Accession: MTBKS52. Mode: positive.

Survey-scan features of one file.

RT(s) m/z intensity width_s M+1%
834 100.013 2.1e1 53 -
834 241.892 1.6e1 6 -
834 256.928 1.5e1 5 -
834 746.571 1.2e1 5 -
835 408.367 9.1e0 5 -
836 117.963 1.5e1 5 -
836 110.022 2.0e1 8 -
836 138.980 1.1e1 4 -
836 584.482 1.0e1 4 -
837 101.011 1.3e1 15 -
837 540.455 1.1e1 5 -
837 482.417 9.5e0 6 -
838 443.329 1.2e1 5 -
838 790.576 8.1e0 4 -
838 186.985 3.4e1 6 -
839 142.994 1.8e1 16 -
839 258.918 1.1e1 4 -
840 165.992 1.7e1 8 -
841 658.505 1.1e1 4 -
842 144.987 1.1e1 4 -
842 101.072 2.2e1 15 -
842 795.530 8.1e0 4 -
843 241.891 2.1e1 9 -
843 284.918 2.0e1 15 -
843 114.017 1.2e1 10 -
843 137.964 1.2e1 6 -
843 874.442 1.2e1 13 -
844 117.961 1.4e1 7 -
844 186.980 4.0e1 4 -
844 243.890 3.9e1 8 -
845 817.522 3.1e1 15 -
845 141.958 1.9e1 6 -
846 115.968 3.0e1 10 -
846 110.019 2.4e1 16 -
846 223.990 2.3e1 6 -
846 614.501 1.0e1 3 -
846 263.240 9.1e0 5 -
847 101.509 1.4e1 7 -
847 140.997 4.4e1 25 -
847 526.439 1.2e1 7 -
847 702.523 1.2e1 3 -
847 606.608 1.0e1 4 -
848 117.967 1.1e1 3 -
848 158.967 1.7e1 5 -
849 186.975 3.3e1 3 -
849 223.996 2.4e1 8 -
849 137.967 1.7e1 6 -
849 408.366 1.0e1 10 -
849 286.919 1.4e1 5 -
849 156.992 1.1e1 7 -
849 385.294 9.1e0 4 -
850 335.155 4.1e1 4 -
850 182.967 3.6e1 20 -
850 702.532 1.8e1 5 -
850 280.237 1.3e1 5 -
851 158.963 1.8e1 10 -
852 571.460 1.3e1 4 -
852 550.543 1.1e1 6 -
853 497.305 3.0e1 5 -
853 101.510 1.5e1 6 -
853 313.913 1.4e1 6 -
853 284.914 2.2e1 7 -
853 813.394 1.0e1 4 -
854 112.519 4.0e1 55 -
854 549.422 3.8e1 5 40
854 711.476 3.2e1 7 -
854 110.021 2.5e1 6 -
854 875.427 1.2e1 6 -
854 735.431 1.1e1 3 -
854 258.915 8.1e0 6 -
854 733.449 4.2e1 7 -
854 186.978 3.4e1 7 -
854 712.473 2.6e1 4 -
854 335.259 1.8e1 4 -
855 532.416 2.5e1 8 -
855 818.528 2.1e1 9 -
855 244.886 9.1e0 2 -
855 495.459 9.1e0 3 -
856 141.986 4.0e1 4 -
856 241.888 1.5e1 3 -
856 817.509 3.0e1 16 -
856 311.264 2.0e1 3 -
856 117.963 1.3e1 3 -
857 873.439 2.2e1 2 -
857 284.917 2.2e1 12 -
857 615.418 1.2e1 6 -
857 715.185 1.0e1 5 -
858 263.242 2.7e1 5 -
858 467.262 1.5e1 3 -
858 137.967 1.3e1 4 -
858 138.981 1.4e1 4 -
858 578.547 9.1e0 4 -
858 544.488 8.5e0 4 -
859 633.422 3.6e1 4 -
859 482.479 9.2e0 3 -
859 149.025 9.1e0 5 -
859 141.990 3.8e1 5 -
859 571.485 1.6e1 7 -
859 158.969 1.4e1 7 -
859 286.913 1.4e1 10 -
859 834.549 1.4e1 4 -
859 540.552 9.1e0 3 -
860 101.011 1.4e1 4 -
860 154.975 1.2e1 5 -
860 114.016 1.2e1 3 -
860 178.994 1.1e1 7 -
860 574.529 9.1e0 5 -
860 142.993 1.8e1 5 -
860 284.913 1.6e1 5 -
860 156.993 1.4e1 5 -
861 115.967 2.3e1 14 -
861 101.508 1.5e1 9 -
861 401.274 1.1e1 6 -
861 685.119 1.0e1 4 -
862 453.786 1.2e1 5 -
863 839.515 1.4e1 5 -
863 156.998 1.1e1 4 -
863 101.012 9.1e0 5 -
864 141.983 4.6e1 5 -
864 554.566 1.3e1 5 -
864 137.966 8.7e0 5 -
864 537.196 1.8e1 8 -
864 182.193 1.1e1 3 -
865 818.517 1.9e1 5 -
865 550.526 1.3e1 5 -
865 145.959 2.5e1 28 -
865 290.616 2.4e1 5 -
865 620.626 1.3e1 5 -
865 590.575 1.2e1 4 -
865 399.306 1.2e1 4 -
865 540.538 9.1e0 3 -
866 256.921 1.4e1 4 -
866 528.430 1.3e1 6 -
866 158.964 1.3e1 5 -
866 443.331 1.0e1 4 -
866 660.660 1.0e1 3 -
866 291.618 1.0e1 6 -
867 873.448 2.2e1 7 -
867 632.612 1.1e1 6 -
867 592.574 1.4e1 2 -
867 271.601 1.2e1 6 -
867 568.586 9.1e0 4 -
868 818.534 1.7e1 4 -
868 590.561 1.2e1 6 -
868 223.992 2.7e1 26 -
868 639.127 2.3e1 4 -
868 312.266 2.3e1 4 -
868 510.502 1.0e1 6 -
869 506.270 3.1e1 6 -
869 875.432 1.6e1 6 -
869 834.556 1.5e1 5 -
869 338.349 1.2e1 7 -
869 580.591 1.2e1 5 -
869 354.941 9.1e0 4 -
870 552.556 1.4e1 4 -
870 564.546 1.2e1 7 -
870 186.986 3.0e1 6 -
870 144.985 1.6e1 11 -
870 271.594 1.3e1 5 -
870 1021.471 1.3e1 6 -
870 156.996 1.3e1 10 -
870 630.597 9.1e0 3 -
871 140.999 4.7e1 23 -
871 965.545 2.7e1 4 50
871 290.615 2.6e1 6 -
871 562.540 1.2e1 5 -
871 158.970 1.6e1 3 -
871 578.560 1.4e1 8 -
872 483.269 4.2e1 3 29
872 511.237 1.4e1 4 -
872 137.967 1.0e1 10 -
872 291.611 1.6e1 13 -
872 138.985 1.3e1 3 -
872 536.182 1.0e1 3 -
872 591.576 8.1e0 5 -
873 590.573 9.1e0 4 -
873 987.508 9.1e0 5 -
873 290.611 3.7e1 16 -
873 480.465 1.5e1 4 -
873 608.606 1.4e1 6 -
873 526.430 1.0e1 8 -
873 604.577 1.0e1 9 -
874 616.593 1.3e1 3 -
874 576.545 1.1e1 3 -
874 313.907 9.4e0 3 -
874 114.018 8.3e0 11 -
874 582.598 1.6e1 4 -
874 509.491 9.1e0 5 -
875 506.476 1.2e1 6 -
875 817.521 2.8e1 10 -
875 873.433 2.6e1 11 -
875 639.139 2.2e1 7 -
875 578.196 2.1e1 8 -
875 449.265 1.9e1 8 -
875 573.507 9.1e0 5 -
876 270.605 2.3e1 4 -
876 142.992 2.2e1 4 -
876 537.195 2.0e1 10 -
876 145.960 2.9e1 11 -
876 144.988 1.6e1 7 -
